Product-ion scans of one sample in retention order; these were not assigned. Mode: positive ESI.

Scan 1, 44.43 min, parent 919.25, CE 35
# ++++ (over 70%)
757.01
# +++ (30 to 70%)
303.01
# ++ (10 to 30%)
465.09
# + (up to 10%)
627.11

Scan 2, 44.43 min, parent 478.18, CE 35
# ++++ (over 70%)
332.14, 331.15
# ++ (10 to 30%)
350.10, 349.11, 404.23
# + (up to 10%)
403.13, 461.20, 314.16, 246.05

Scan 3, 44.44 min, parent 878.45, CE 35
# ++++ (over 70%)
732.42
# +++ (30 to 70%)
860.43, 424.29
# ++ (10 to 30%)
733.49, 406.27, 861.54
# + (up to 10%)
388.30, 714.46, 586.29, 407.41

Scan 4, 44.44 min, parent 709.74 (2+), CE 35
# ++++ (over 70%)
695.57
# ++ (10 to 30%)
614.80, 687.66, 628.62
# + (up to 10%)
606.67, 387.74, 614.16, 468.65, 379.71

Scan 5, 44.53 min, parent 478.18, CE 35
# ++++ (over 70%)
331.17
# ++ (10 to 30%)
349.13
# + (up to 10%)
403.20, 313.16

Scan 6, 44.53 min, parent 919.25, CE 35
# ++++ (over 70%)
757.07
# +++ (30 to 70%)
303.04
# ++ (10 to 30%)
465.06

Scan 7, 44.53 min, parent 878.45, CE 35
# ++++ (over 70%)
732.41
# +++ (30 to 70%)
860.49, 733.48
# ++ (10 to 30%)
424.29, 406.26, 861.49
# + (up to 10%)
586.28, 388.29, 425.43, 407.35

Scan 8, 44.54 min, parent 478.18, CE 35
# ++++ (over 70%)
332.11
# +++ (30 to 70%)
331.09
# ++ (10 to 30%)
350.09, 349.13
# + (up to 10%)
404.17, 461.23, 314.20, 403.44

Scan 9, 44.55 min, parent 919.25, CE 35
# ++++ (over 70%)
758.10, 303.05, 757.10
# ++ (10 to 30%)
304.11, 465.08, 902.46, 466.11
# + (up to 10%)
901.30

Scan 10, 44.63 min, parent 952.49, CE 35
# ++++ (over 70%)
908.49
# + (up to 10%)
748.47, 848.56

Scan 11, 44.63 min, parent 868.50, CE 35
# ++++ (over 70%)
850.47
# + (up to 10%)
851.51

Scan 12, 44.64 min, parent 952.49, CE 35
# ++++ (over 70%)
908.54
# +++ (30 to 70%)
909.50
# + (up to 10%)
848.53, 748.48, 849.56

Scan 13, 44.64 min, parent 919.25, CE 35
# ++++ (over 70%)
757.04, 302.99
# ++ (10 to 30%)
465.07

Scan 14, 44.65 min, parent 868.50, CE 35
# ++++ (over 70%)
850.49
# +++ (30 to 70%)
851.49
# + (up to 10%)
852.45

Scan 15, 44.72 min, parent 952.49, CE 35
# ++++ (over 70%)
908.50
# + (up to 10%)
848.57, 748.49, 866.55

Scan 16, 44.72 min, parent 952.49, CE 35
# ++++ (over 70%)
908.54
# +++ (30 to 70%)
909.53
# + (up to 10%)
848.48, 748.46, 849.60, 866.53

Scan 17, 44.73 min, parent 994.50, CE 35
# ++++ (over 70%)
716.49
# +++ (30 to 70%)
848.49, 862.47, 717.44, 994.54
# ++ (10 to 30%)
408.31, 849.50, 863.50
# + (up to 10%)
409.34, 570.41

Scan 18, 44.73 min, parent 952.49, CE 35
# ++++ (over 70%)
909.53
# +++ (30 to 70%)
910.50
# + (up to 10%)
849.57, 749.52

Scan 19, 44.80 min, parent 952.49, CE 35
# ++++ (over 70%)
908.49
# + (up to 10%)
848.56, 748.47

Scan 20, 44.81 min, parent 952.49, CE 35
# ++++ (over 70%)
908.53
# +++ (30 to 70%)
909.47
# + (up to 10%)
848.54, 748.47, 849.59, 866.49

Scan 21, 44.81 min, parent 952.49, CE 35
# ++++ (over 70%)
909.59
# +++ (30 to 70%)
910.49
# + (up to 10%)
908.92, 849.56, 749.54

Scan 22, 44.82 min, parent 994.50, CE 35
# ++++ (over 70%)
716.45
# +++ (30 to 70%)
848.47, 862.49, 717.46, 994.51
# ++ (10 to 30%)
408.33, 849.45, 863.49
# + (up to 10%)
409.29, 570.41

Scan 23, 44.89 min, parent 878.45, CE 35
# ++++ (over 70%)
732.43, 716.39
# +++ (30 to 70%)
408.32, 733.44, 717.53, 878.48
# ++ (10 to 30%)
409.38
# + (up to 10%)
390.30, 570.36, 378.25

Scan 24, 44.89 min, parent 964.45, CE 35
# ++++ (over 70%)
920.45
# + (up to 10%)
860.55, 760.41, 424.34

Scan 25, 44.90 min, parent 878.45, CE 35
# ++++ (over 70%)
878.44
# +++ (30 to 70%)
716.47, 732.43, 408.32, 733.42, 717.46
# ++ (10 to 30%)
409.33, 718.43, 734.46
# + (up to 10%)
390.35

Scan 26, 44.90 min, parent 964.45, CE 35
# ++++ (over 70%)
920.48
# +++ (30 to 70%)
921.48
# + (up to 10%)
424.37, 760.43, 860.49

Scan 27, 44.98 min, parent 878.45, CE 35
# ++++ (over 70%)
878.46
# +++ (30 to 70%)
716.48, 732.46, 408.33, 733.46, 717.50
# ++ (10 to 30%)
409.36
# + (up to 10%)
718.49, 734.49, 390.32

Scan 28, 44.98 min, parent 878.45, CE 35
# ++++ (over 70%)
717.50, 733.50
# +++ (30 to 70%)
409.35, 718.49, 734.45, 408.37
# ++ (10 to 30%)
732.61, 716.60, 410.36
# + (up to 10%)
735.42

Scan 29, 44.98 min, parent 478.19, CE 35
# ++++ (over 70%)
331.08
# ++ (10 to 30%)
349.07, 403.18
# + (up to 10%)
313.03, 460.26

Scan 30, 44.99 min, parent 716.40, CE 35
# ++++ (over 70%)
408.33
# +++ (30 to 70%)
570.38
# ++ (10 to 30%)
409.32, 571.43, 716.42
# + (up to 10%)
390.32, 378.31, 392.30

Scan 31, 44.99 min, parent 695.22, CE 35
# ++++ (over 70%)
293.14, 677.17
# +++ (30 to 70%)
531.33, 222.01, 663.14, 678.31
# ++ (10 to 30%)
457.29, 474.23, 676.47, 685.23

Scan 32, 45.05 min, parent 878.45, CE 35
# ++++ (over 70%)
878.48
# +++ (30 to 70%)
732.49, 716.46, 408.30, 717.46, 733.46
# ++ (10 to 30%)
409.34, 734.46
# + (up to 10%)
718.46, 390.32

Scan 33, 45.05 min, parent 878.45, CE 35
# ++++ (over 70%)
717.50, 733.48
# +++ (30 to 70%)
409.35, 718.46, 734.46, 408.34
# ++ (10 to 30%)
732.63, 716.47, 410.38
# + (up to 10%)
735.51

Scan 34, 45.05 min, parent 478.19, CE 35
# ++++ (over 70%)
331.08
# ++ (10 to 30%)
349.06, 403.14
# + (up to 10%)
313.09

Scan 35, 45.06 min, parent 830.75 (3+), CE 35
# ++++ (over 70%)
1103.67
# +++ (30 to 70%)
820.63, 1085.84, 657.23, 793.00, 812.21, 813.87
# ++ (10 to 30%)
716.08, 993.13, 813.17

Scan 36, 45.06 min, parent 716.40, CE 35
# ++++ (over 70%)
408.30
# +++ (30 to 70%)
570.39
# ++ (10 to 30%)
409.31, 571.40, 716.44
# + (up to 10%)
390.39, 378.35, 392.31

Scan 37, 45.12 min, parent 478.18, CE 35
# ++++ (over 70%)
331.09
# ++ (10 to 30%)
349.07
# + (up to 10%)
403.14, 313.19, 460.16

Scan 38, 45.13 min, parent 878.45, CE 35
# ++++ (over 70%)
717.47, 733.46
# +++ (30 to 70%)
409.34, 718.47, 734.47, 408.37
# ++ (10 to 30%)
716.41, 732.38, 410.37, 735.49

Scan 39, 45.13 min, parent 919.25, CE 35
# ++++ (over 70%)
757.11, 303.02
# ++ (10 to 30%)
465.07, 756.47

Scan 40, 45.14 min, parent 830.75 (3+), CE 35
# ++++ (over 70%)
1103.87
# +++ (30 to 70%)
749.31, 993.24, 1094.89
# ++ (10 to 30%)
812.28, 284.18, 1047.07, 659.26, 1031.50, 1187.99

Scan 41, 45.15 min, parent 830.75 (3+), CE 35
# ++++ (over 70%)
1103.81, 1104.66
# +++ (30 to 70%)
1095.10
# ++ (10 to 30%)
1048.02, 993.59, 1047.25, 749.24, 1038.26, 657.07, 800.76

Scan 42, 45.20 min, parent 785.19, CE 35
# ++++ (over 70%)
767.14
# +++ (30 to 70%)
492.97, 753.06, 623.04, 691.01, 659.06, 293.03, 497.05, 591.03, 587.14

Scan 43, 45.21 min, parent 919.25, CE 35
# ++++ (over 70%)
757.06
# +++ (30 to 70%)
303.05
# ++ (10 to 30%)
465.19
# + (up to 10%)
302.35, 464.50

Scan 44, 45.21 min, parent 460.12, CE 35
# ++++ (over 70%)
268.03
# ++ (10 to 30%)
193.01
# + (up to 10%)
394.89, 250.14

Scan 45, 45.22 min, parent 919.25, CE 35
# ++++ (over 70%)
757.11, 758.10, 303.03
# ++ (10 to 30%)
465.05, 304.14
# + (up to 10%)
466.13, 902.30, 898.47

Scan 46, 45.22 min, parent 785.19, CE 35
# ++++ (over 70%)
768.14
# +++ (30 to 70%)
378.20, 624.08, 606.19, 623.01, 767.24, 692.00, 773.22
# ++ (10 to 30%)
659.94, 493.17

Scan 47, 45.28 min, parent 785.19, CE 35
# ++++ (over 70%)
767.09, 623.01, 753.13
# +++ (30 to 70%)
493.06, 691.02, 293.10, 605.15, 591.07, 659.08
# ++ (10 to 30%)
587.10

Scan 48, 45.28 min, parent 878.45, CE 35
# ++++ (over 70%)
732.46, 716.42, 408.34
# +++ (30 to 70%)
878.43, 733.54, 717.50
# ++ (10 to 30%)
409.31
# + (up to 10%)
390.42, 570.46, 392.33

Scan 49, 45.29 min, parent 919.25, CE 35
# ++++ (over 70%)
757.10
# +++ (30 to 70%)
303.02
# ++ (10 to 30%)
465.01
# + (up to 10%)
302.41

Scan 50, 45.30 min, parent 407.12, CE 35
# ++++ (over 70%)
390.11

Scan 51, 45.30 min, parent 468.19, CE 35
# ++++ (over 70%)
312.11, 450.05
# +++ (30 to 70%)
330.13, 186.05
# ++ (10 to 30%)
422.11, 167.91, 311.50, 293.99
# + (up to 10%)
155.90, 371.73

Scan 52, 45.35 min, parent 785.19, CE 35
# ++++ (over 70%)
767.09, 753.06, 623.14
# +++ (30 to 70%)
493.02, 330.90, 590.99, 690.96, 293.06
# ++ (10 to 30%)
659.08, 299.05

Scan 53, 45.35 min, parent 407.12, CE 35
# ++++ (over 70%)
390.09

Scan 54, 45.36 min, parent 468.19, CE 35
# ++++ (over 70%)
312.10, 450.20
# +++ (30 to 70%)
330.17, 422.16
# ++ (10 to 30%)
186.12, 459.11, 167.94, 155.97, 293.92
# + (up to 10%)
305.34

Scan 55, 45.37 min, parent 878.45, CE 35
# ++++ (over 70%)
716.44, 732.40
# +++ (30 to 70%)
408.35, 733.43, 878.48, 717.47
# ++ (10 to 30%)
409.40
# + (up to 10%)
376.31, 392.33, 378.27

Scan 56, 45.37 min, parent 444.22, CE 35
# ++++ (over 70%)
426.23
# +++ (30 to 70%)
286.27, 427.34, 435.23
# ++ (10 to 30%)
399.30, 358.42, 370.71, 397.79, 258.26, 305.28

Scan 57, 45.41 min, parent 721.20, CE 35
# ++++ (over 70%)
528.87
# +++ (30 to 70%)
337.19
# ++ (10 to 30%)
703.10, 702.25, 355.11
# + (up to 10%)
511.18, 368.97, 636.83, 691.55, 649.18

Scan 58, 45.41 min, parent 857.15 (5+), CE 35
# ++++ (over 70%)
1014.08
# ++ (10 to 30%)
1009.63, 981.33
# + (up to 10%)
1042.90, 844.32, 1007.22, 1025.12, 1034.10, 976.80, 1044.90

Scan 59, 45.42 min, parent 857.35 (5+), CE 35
# ++++ (over 70%)
1014.20
# ++ (10 to 30%)
1013.58
# + (up to 10%)
1009.98, 981.21, 1009.36, 1038.23, 1042.62, 844.52, 1034.10, 1043.36

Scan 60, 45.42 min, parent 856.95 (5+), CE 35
# ++++ (over 70%)
1013.92
# ++ (10 to 30%)
1009.61, 1042.65
# + (up to 10%)
981.25, 1016.16, 1038.03, 1007.10, 1041.39, 1020.48, 1038.74

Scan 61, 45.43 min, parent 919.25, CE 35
# ++++ (over 70%)
758.12, 303.03, 757.07
# ++ (10 to 30%)
465.00, 304.11, 466.12
# + (up to 10%)
838.66, 902.26, 760.61, 774.28

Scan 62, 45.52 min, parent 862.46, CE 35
# ++++ (over 70%)
716.48
# +++ (30 to 70%)
717.45
# ++ (10 to 30%)
408.30, 862.43
# + (up to 10%)
409.36, 570.44, 390.35

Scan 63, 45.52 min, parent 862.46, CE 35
# ++++ (over 70%)
716.49, 862.48
# +++ (30 to 70%)
717.50
# ++ (10 to 30%)
408.36, 718.50
# + (up to 10%)
409.36, 390.39

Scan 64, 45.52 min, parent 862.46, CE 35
# ++++ (over 70%)
717.51
# +++ (30 to 70%)
718.46
# ++ (10 to 30%)
716.58, 409.35, 408.29
# + (up to 10%)
719.57, 410.46, 391.30

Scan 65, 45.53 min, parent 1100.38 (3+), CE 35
# ++++ (over 70%)
1081.91, 1082.53, 1088.01, 1084.71
# +++ (30 to 70%)
1369.84, 1548.40, 1078.92, 1539.27
# ++ (10 to 30%)
1360.68, 1536.16

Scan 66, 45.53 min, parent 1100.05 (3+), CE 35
# ++++ (over 70%)
1081.93
# +++ (30 to 70%)
1087.84, 1547.96, 1078.91
# ++ (10 to 30%)
1084.73, 1062.66, 1369.24, 1360.49, 1075.78, 1050.94

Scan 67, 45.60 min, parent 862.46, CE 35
# ++++ (over 70%)
716.47
# +++ (30 to 70%)
717.49
# ++ (10 to 30%)
408.34, 862.50
# + (up to 10%)
409.42, 390.33, 570.48

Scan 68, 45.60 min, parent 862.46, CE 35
# ++++ (over 70%)
716.42, 862.48
# +++ (30 to 70%)
717.49
# ++ (10 to 30%)
408.36, 718.50, 409.35
# + (up to 10%)
390.31, 570.41

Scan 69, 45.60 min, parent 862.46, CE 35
# ++++ (over 70%)
717.49
# +++ (30 to 70%)
718.46
# ++ (10 to 30%)
716.64, 409.34, 408.35
# + (up to 10%)
719.46, 410.36, 391.39

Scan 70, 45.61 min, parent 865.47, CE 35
# ++++ (over 70%)
718.48
# +++ (30 to 70%)
717.62, 719.48
# ++ (10 to 30%)
409.33, 865.58, 410.38
# + (up to 10%)
716.44, 408.33, 720.56

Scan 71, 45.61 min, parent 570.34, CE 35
# ++++ (over 70%)
408.34
# +++ (30 to 70%)
570.41, 390.36, 409.36
# ++ (10 to 30%)
376.33, 391.35, 540.45
# + (up to 10%)
554.34, 377.30, 214.08

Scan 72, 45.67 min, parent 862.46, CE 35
# ++++ (over 70%)
716.43
# +++ (30 to 70%)
717.45
# ++ (10 to 30%)
408.27, 862.44
# + (up to 10%)
409.26, 390.33, 570.40

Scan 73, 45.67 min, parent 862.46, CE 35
# ++++ (over 70%)
716.46, 862.48
# +++ (30 to 70%)
717.47
# ++ (10 to 30%)
408.35, 718.55
# + (up to 10%)
409.33, 390.35, 570.46

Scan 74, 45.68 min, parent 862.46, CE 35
# ++++ (over 70%)
717.48
# +++ (30 to 70%)
718.45
# ++ (10 to 30%)
409.34, 716.43, 408.37
# + (up to 10%)
719.49, 410.38, 391.36

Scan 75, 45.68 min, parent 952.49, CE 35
# ++++ (over 70%)
908.48
# + (up to 10%)
412.37, 720.47, 848.57, 748.51, 762.54, 866.57

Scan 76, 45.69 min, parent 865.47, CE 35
# ++++ (over 70%)
718.47
# +++ (30 to 70%)
717.58, 719.46
# ++ (10 to 30%)
409.33, 865.50, 410.37
# + (up to 10%)
408.33, 716.47, 720.45

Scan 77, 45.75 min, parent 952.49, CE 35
# ++++ (over 70%)
908.47
# + (up to 10%)
412.36, 848.47, 720.50, 748.50, 762.51, 866.62

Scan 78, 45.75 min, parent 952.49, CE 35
# ++++ (over 70%)
908.49
# +++ (30 to 70%)
909.50
# + (up to 10%)
412.37, 720.50, 848.55, 748.45, 413.44, 866.56, 394.37

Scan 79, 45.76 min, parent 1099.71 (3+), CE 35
# ++++ (over 70%)
1082.37
# +++ (30 to 70%)
1088.04, 1084.79, 1548.57
# ++ (10 to 30%)
1539.71, 1369.99, 1057.06, 1076.50, 1454.69, 1369.32

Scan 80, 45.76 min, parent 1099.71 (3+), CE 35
# ++++ (over 70%)
1082.01
# +++ (30 to 70%)
1369.50, 1087.81, 1084.44
# ++ (10 to 30%)
1547.90, 1539.05, 1076.18, 1360.54, 1078.66, 1038.38

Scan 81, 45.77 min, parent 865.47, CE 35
# ++++ (over 70%)
718.52
# +++ (30 to 70%)
717.59, 719.48
# ++ (10 to 30%)
409.33, 865.54, 410.39, 716.45
# + (up to 10%)
408.31, 720.54

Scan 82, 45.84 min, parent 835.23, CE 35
# ++++ (over 70%)
816.18
# +++ (30 to 70%)
817.29, 672.77, 825.00
# ++ (10 to 30%)
789.08, 707.07, 797.44, 819.65, 770.45, 754.23

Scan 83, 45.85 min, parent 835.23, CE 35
# ++++ (over 70%)
817.35, 818.37, 822.15
# +++ (30 to 70%)
378.91, 673.44, 802.81, 821.15, 583.72, 690.25, 754.30

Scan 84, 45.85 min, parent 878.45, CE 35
# ++++ (over 70%)
732.46, 716.46
# +++ (30 to 70%)
878.45, 733.46, 717.45
# + (up to 10%)
408.32, 390.36, 570.41, 409.42, 571.51

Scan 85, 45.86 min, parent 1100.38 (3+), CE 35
# ++++ (over 70%)
1082.53, 1081.82
# +++ (30 to 70%)
1088.06, 1548.44, 1369.56, 1084.78, 1076.34, 1539.17, 1360.60
# ++ (10 to 30%)
1547.78

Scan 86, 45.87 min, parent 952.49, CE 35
# ++++ (over 70%)
908.44
# + (up to 10%)
412.33, 720.41, 848.57, 748.35, 762.52

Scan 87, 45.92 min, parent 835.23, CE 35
# ++++ (over 70%)
816.42
# ++ (10 to 30%)
802.39, 607.22, 817.34, 754.26, 779.97, 781.29, 739.53, 520.35, 652.43

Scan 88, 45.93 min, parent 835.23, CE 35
# ++++ (over 70%)
817.27, 795.89, 818.02
# +++ (30 to 70%)
797.21, 799.36, 818.78, 801.92, 798.63, 465.14, 791.63

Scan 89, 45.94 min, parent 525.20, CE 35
# ++++ (over 70%)
315.19
# ++ (10 to 30%)
506.92, 333.12
# + (up to 10%)
477.31, 455.52, 443.81, 489.11, 377.61, 516.64, 444.55

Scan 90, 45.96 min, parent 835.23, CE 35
# ++++ (over 70%)
816.15
# +++ (30 to 70%)
802.83, 753.63, 754.45, 810.35, 673.41, 672.41, 642.89
# ++ (10 to 30%)
816.80, 781.43

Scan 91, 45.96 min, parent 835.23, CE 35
# ++++ (over 70%)
818.36, 817.34, 763.02
# +++ (30 to 70%)
795.08, 754.45, 790.95, 675.02, 644.10, 527.99, 820.53

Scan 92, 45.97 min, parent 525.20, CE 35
# ++++ (over 70%)
315.16, 507.33
# +++ (30 to 70%)
333.13
# ++ (10 to 30%)
429.24, 297.62, 506.64, 259.19, 479.24, 387.17, 434.27

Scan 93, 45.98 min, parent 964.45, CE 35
# ++++ (over 70%)
920.50
# ++ (10 to 30%)
424.40
# + (up to 10%)
732.42, 774.40

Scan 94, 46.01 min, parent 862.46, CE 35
# ++++ (over 70%)
716.44
# +++ (30 to 70%)
717.43
# ++ (10 to 30%)
862.48, 408.34
# + (up to 10%)
409.31, 390.32, 570.41

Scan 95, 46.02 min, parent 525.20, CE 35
# ++++ (over 70%)
315.16
# +++ (30 to 70%)
506.98, 333.03
# ++ (10 to 30%)
429.82, 481.10, 420.99, 498.48, 398.22, 515.97, 419.83

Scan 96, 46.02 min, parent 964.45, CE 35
# ++++ (over 70%)
920.46
# ++ (10 to 30%)
424.37
# + (up to 10%)
732.38, 774.47, 406.37

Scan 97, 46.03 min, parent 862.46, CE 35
# ++++ (over 70%)
716.46, 862.46, 717.46
# +++ (30 to 70%)
718.46
# ++ (10 to 30%)
408.37, 409.33
# + (up to 10%)
410.39, 390.28, 392.34, 570.47

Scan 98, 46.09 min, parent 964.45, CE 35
# ++++ (over 70%)
920.50
# + (up to 10%)
424.33, 732.47, 406.34, 774.49

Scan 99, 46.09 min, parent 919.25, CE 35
# ++++ (over 70%)
757.08
# +++ (30 to 70%)
303.05
# ++ (10 to 30%)
465.09
# + (up to 10%)
774.36

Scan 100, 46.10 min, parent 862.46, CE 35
# ++++ (over 70%)
716.46
# +++ (30 to 70%)
717.46
# ++ (10 to 30%)
408.37, 862.48
# + (up to 10%)
409.33, 390.28, 570.40

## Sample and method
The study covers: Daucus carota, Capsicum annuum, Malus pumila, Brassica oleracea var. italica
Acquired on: LTQ-FT (Thermo Fisher Scientific)
Sample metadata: isolate: KDRI2022_SE62_KP006; tissue: fruit; organism: Solanum melongena
Project: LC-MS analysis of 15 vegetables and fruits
